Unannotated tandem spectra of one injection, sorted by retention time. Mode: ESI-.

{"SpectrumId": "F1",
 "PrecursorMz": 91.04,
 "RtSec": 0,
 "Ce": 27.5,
 "mz": [58.96,70.94,88.79,90.98],
 "I": [8,7,2,100]}

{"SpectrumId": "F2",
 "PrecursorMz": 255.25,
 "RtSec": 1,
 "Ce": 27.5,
 "mz": [101.35,112.87,124.59,128.90,163.09,192.14,211.59,217.02,236.83,237.61,238.84,245.24,246.50,255.29],
 "I": [3,4,4,10,8,3,12,2,100,5,4,4,4,11]}

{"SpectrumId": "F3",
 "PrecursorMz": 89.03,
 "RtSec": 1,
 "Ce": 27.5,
 "mz": [88.11,88.93],
 "I": [6,100]}

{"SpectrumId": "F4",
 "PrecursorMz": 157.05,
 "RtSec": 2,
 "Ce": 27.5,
 "mz": [95.10,99.06,101.04,111.07,111.96,112.98,113.82,116.81,128.06,128.99,130.04,138.18,139.02,156.99],
 "I": [1,1,1,2,1,10,3,1,1,1,1,1,6,100]}

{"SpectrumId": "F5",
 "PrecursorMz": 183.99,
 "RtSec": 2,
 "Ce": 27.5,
 "mz": [89.09,101.93,109.16,111.23,112.97,127.15,137.17,138.95,140.03,151.06,153.22,154.97,165.00,166.35],
 "I": [55,7,8,9,6,15,8,68,22,5,6,14,100,7]}

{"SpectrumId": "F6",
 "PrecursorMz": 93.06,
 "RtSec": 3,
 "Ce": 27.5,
 "mz": [92.23,92.88],
 "I": [6,100]}

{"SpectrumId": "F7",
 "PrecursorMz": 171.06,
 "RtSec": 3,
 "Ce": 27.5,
 "mz": [72.98,75.03,97.23,98.92,111.08,112.96,115.34,124.89,125.97,127.02,144.10,151.90,152.93,171.08],
 "I": [1,3,1,3,2,1,3,12,5,29,1,1,15,100]}

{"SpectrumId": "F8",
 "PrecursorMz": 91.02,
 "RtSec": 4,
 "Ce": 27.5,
 "mz": [59.05,70.91,88.87,90.96],
 "I": [5,6,3,100]}

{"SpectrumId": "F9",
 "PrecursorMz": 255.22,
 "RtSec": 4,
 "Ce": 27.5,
 "mz": [137.88,140.96,175.32,195.23,198.03,211.06,211.89,236.38,236.99,237.83,241.10,245.79,246.95,255.16],
 "I": [5,3,4,7,7,4,4,24,100,22,3,5,10,44]}

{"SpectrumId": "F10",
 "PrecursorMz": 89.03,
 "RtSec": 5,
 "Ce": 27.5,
 "mz": [88.01,88.88],
 "I": [6,100]}

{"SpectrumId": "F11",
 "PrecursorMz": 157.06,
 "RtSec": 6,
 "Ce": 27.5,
 "mz": [85.02,97.98,99.10,100.81,111.44,112.18,113.06,113.92,125.85,129.17,137.78,138.99,140.05,157.06],
 "I": [1,1,2,1,2,1,10,1,1,1,2,5,1,100]}

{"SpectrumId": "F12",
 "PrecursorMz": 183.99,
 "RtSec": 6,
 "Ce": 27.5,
 "mz": [68.79,88.92,96.96,100.99,123.18,137.21,139.10,153.95,155.05,164.99,166.02,167.11,170.02,175.12],
 "I": [14,38,8,7,22,7,100,11,10,26,11,11,10,6]}

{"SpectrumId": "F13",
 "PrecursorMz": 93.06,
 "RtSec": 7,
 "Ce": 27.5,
 "mz": [92.03,92.98],
 "I": [3,100]}

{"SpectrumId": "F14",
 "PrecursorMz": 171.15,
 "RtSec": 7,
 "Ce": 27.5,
 "mz": [75.28,83.24,108.00,108.89,114.86,123.04,124.99,126.15,127.11,128.11,152.08,153.00,154.11,171.11],
 "I": [1,6,1,5,1,2,5,6,28,6,6,23,5,100]}

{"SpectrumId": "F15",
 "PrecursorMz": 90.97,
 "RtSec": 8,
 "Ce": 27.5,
 "mz": [58.92,70.91,88.72,90.91],
 "I": [2,6,2,100]}

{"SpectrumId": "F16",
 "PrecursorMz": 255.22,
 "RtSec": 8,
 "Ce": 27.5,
 "mz": [135.00,136.98,183.91,210.09,211.08,235.99,236.94,237.91,238.99,246.76,255.10],
 "I": [2,3,3,2,12,23,100,13,6,11,22]}

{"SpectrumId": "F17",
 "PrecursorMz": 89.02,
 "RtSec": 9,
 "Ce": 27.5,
 "mz": [87.86,88.89],
 "I": [5,100]}

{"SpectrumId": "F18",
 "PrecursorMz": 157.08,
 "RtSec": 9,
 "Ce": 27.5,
 "mz": [87.18,99.08,111.09,112.97,117.03,126.08,127.07,127.83,129.04,137.13,138.14,139.11,140.10,156.97],
 "I": [1,1,1,8,1,1,2,1,1,1,1,10,1,100]}

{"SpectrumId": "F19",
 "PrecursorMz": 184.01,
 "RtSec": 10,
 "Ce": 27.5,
 "mz": [56.86,87.00,88.92,90.19,109.07,138.93,140.09,141.18,142.93,150.77,156.19,164.98,165.87,166.96],
 "I": [9,15,55,14,12,100,9,11,13,13,11,52,18,9]}

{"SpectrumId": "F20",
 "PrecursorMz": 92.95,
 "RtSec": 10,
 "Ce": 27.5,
 "mz": [92.96],
 "I": [100]}

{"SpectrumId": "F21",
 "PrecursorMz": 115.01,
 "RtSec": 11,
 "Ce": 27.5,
 "mz": [114.89],
 "I": [100]}

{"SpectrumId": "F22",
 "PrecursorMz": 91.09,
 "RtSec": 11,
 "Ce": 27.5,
 "mz": [59.01,70.89,88.88,90.94],
 "I": [6,8,4,100]}

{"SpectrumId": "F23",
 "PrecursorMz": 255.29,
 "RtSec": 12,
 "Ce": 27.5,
 "mz": [166.77,186.14,207.14,210.76,236.97,238.01,245.91,246.99,255.26],
 "I": [2,2,3,10,100,21,4,4,21]}

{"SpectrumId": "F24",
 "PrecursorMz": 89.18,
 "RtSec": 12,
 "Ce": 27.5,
 "mz": [88.07,88.97],
 "I": [10,100]}

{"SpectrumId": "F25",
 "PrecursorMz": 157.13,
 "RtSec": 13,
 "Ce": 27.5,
 "mz": [95.01,99.05,102.01,111.03,113.08,116.84,127.13,129.30,138.02,139.08,157.03],
 "I": [1,1,1,2,3,1,1,2,1,2,100]}

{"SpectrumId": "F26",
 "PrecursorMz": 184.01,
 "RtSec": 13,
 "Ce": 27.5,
 "mz": [88.97,93.33,101.00,112.93,121.01,125.01,137.20,139.10,140.02,140.95,155.03,165.03,166.13,167.24],
 "I": [65,11,26,9,23,15,12,100,19,13,12,79,26,10]}

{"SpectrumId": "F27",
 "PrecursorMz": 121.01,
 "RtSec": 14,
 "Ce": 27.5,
 "mz": [76.99,101.13,120.97],
 "I": [5,1,100]}

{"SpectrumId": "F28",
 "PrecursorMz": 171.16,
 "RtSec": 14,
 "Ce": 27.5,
 "mz": [59.03,73.00,87.06,110.86,113.12,125.11,126.19,127.13,128.05,141.12,152.81,154.08,171.02],
 "I": [1,1,1,1,1,8,5,23,7,1,25,4,100]}

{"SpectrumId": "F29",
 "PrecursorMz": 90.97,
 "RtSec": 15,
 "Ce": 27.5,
 "mz": [59.00,70.94,88.92,90.94],
 "I": [5,6,4,100]}

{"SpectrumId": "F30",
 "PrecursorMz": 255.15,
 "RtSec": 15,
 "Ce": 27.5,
 "mz": [110.80,113.73,141.12,183.33,211.11,225.12,232.82,234.45,235.86,236.97,237.91,240.10,246.84,255.10],
 "I": [3,3,6,5,15,6,9,7,12,100,7,6,5,37]}

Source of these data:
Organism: Rattus norvegicus
Mass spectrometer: Thermo Q Exactive Orbitrap
Material: brain tissue
Method: negative mode, reversed phase C18-PFP
This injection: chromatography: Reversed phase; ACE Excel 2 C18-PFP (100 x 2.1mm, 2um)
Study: Cocaine administration and withdrawal
